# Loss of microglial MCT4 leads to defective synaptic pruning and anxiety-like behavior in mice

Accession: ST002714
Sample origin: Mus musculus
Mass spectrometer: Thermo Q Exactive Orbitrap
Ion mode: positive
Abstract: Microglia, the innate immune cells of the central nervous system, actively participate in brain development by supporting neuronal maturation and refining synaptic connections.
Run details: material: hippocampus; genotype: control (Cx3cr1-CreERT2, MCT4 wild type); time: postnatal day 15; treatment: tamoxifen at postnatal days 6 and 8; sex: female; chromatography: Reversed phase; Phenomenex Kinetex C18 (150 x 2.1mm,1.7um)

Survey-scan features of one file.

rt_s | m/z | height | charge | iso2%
2 | 98.512 | 2.0e7 | - | -
2 | 83.060 | 1.0e7 | - | -
2 | 89.507 | 4.6e6 | - | -
2 | 91.028 | 9.5e5 | - | -
3 | 90.526 | 1.4e7 | - | -
3 | 81.521 | 3.7e6 | - | -
3 | 89.507 | 4.5e6 | - | -
4 | 89.507 | 4.5e6 | - | -
5 | 89.507 | 4.3e6 | - | -
6 | 89.507 | 4.4e6 | - | -
7 | 98.512 | 2.0e7 | - | -
8 | 113.964 | 1.9e7 | - | -
8 | 89.507 | 4.7e6 | - | -
8 | 81.521 | 3.8e6 | - | -
8 | 139.018 | 2.0e6 | - | -
8 | 109.023 | 1.4e6 | - | -
8 | 102.034 | 1.6e7 | - | -
10 | 83.061 | 8.3e6 | - | -
10 | 109.023 | 1.5e6 | - | -
10 | 113.964 | 1.9e7 | - | -
10 | 83.060 | 1.2e7 | - | -
10 | 111.039 | 2.4e6 | - | -
12 | 159.969 | 3.0e6 | - | -
13 | 89.507 | 4.7e6 | - | -
13 | 81.521 | 3.3e6 | - | -
13 | 99.531 | 3.1e6 | - | -
13 | 97.515 | 1.3e6 | - | -
13 | 159.969 | 3.5e6 | - | -
14 | 70.013 | 1.5e6 | - | -
14 | 102.034 | 1.6e7 | - | -
14 | 90.526 | 1.4e7 | - | -
14 | 120.024 | 1.3e6 | - | -
15 | 89.507 | 5.0e6 | - | -
15 | 81.521 | 4.0e6 | - | -
15 | 97.991 | 2.3e6 | - | -
15 | 139.018 | 2.2e6 | - | -
15 | 83.060 | 1.0e7 | - | -
15 | 98.512 | 2.1e7 | 1 | -
16 | 83.060 | 1.0e7 | - | -
16 | 89.507 | 4.5e6 | - | -
